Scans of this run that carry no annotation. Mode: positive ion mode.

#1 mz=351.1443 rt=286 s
ABUNDANT: [287.1286	333.1369	351.1491]
LESS ABUNDANT: [161.0961	241.1225	245.1168	259.1337	269.1179	305.1404	315.1240]

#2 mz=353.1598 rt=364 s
ABUNDANT: [162.1279	229.1221	243.1382	275.1283	289.1440	317.1389	335.1483	336.1512]
LESS ABUNDANT: [215.1071	318.1413]

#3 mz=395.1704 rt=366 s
ABUNDANT: [243.1380	271.1335	285.1489	313.1436	331.1543	359.1488	360.1493	377.1576	378.1583	395.1688]

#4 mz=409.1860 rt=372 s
ABUNDANT: [243.1380	313.1439	327.1596	345.1700	373.1649	374.1667	391.1765	392.1758]
LESS ABUNDANT: [285.1487	299.1646]

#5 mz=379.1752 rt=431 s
ABUNDANT: [361.1643	379.1721]
LESS ABUNDANT: [273.1485	297.1488	301.1436	315.1587	319.1548	333.1699	343.1537	362.1635]

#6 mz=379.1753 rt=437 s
ABUNDANT: [255.1386	315.1596	361.1645	362.1654	379.1741]
LESS ABUNDANT: [145.1014	157.1014	301.1438	333.1696	343.1539]

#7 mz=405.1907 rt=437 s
ABUNDANT: [405.1892]
LESS ABUNDANT: [387.1791]
LOW ABUNDANCE: [107.0862	119.0859	159.0807	211.1119	309.1479	327.1592	341.1743	369.1662]

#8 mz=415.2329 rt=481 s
ABUNDANT: [96.0814	97.1018	107.0861	125.0965	135.0806	157.1015	227.1285	397.1996]
LESS ABUNDANT: [109.0652	351.1967]

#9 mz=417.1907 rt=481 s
ABUNDANT: [417.1880]
LESS ABUNDANT: [107.0860	285.1503	399.1746]
LOW ABUNDANCE: [121.1017	123.0808	133.1013	159.1174	171.1173	313.1801]

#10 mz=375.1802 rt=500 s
ABUNDANT: [375.1783]
LESS ABUNDANT: [119.0859	171.1172	297.1487	311.1640	315.1595	329.1753	339.1954	357.1692	357.2046]

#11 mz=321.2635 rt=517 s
ABUNDANT: [89.0603	321.2616]
LESS ABUNDANT: [97.1018	107.0860	151.0966	243.1388	275.1649	285.1844	303.1595	303.1958]

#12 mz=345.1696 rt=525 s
ABUNDANT: [345.1678]
LESS ABUNDANT: [157.1012	197.1329	239.1438	267.1384	281.1533	285.1481	299.1639	327.1592	327.1962]

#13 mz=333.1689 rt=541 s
ABUNDANT: [333.1682]
LESS ABUNDANT: [315.1965]
LOW ABUNDANCE: [145.1012	171.1170	227.1428	255.1382	269.1906	287.2009	297.1862	315.1593]

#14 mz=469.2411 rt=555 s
ABUNDANT: [469.2400]
LESS ABUNDANT: [107.0860]
LOW ABUNDANCE: [95.0861	109.0653	121.1017	131.0859	133.1014	157.1011	163.1120	173.0963]

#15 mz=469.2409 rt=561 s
ABUNDANT: [469.2366]
LESS ABUNDANT: [95.0859	109.1016	119.0858	121.1014	242.2116]
LOW ABUNDANCE: [107.0862	133.1017	147.1171	229.1217]

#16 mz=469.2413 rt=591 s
ABUNDANT: [469.2469]
LOW ABUNDANCE: [81.0706	95.0862	107.0860	109.0654	109.1018	121.1019	157.1011	159.1174	189.1284]

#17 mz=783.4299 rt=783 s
ABUNDANT: [555.2216	783.4304]
LESS ABUNDANT: [329.0280]
LOW ABUNDANCE: [87.0433	87.0491	198.9655	270.9862	273.1797	288.9985	453.2837]

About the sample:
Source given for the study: environmental samples
Mass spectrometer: Q Exactive
Material: seawater dissolved organic matter
Extract: solid-phase extraction, PPL cartridge
Setting: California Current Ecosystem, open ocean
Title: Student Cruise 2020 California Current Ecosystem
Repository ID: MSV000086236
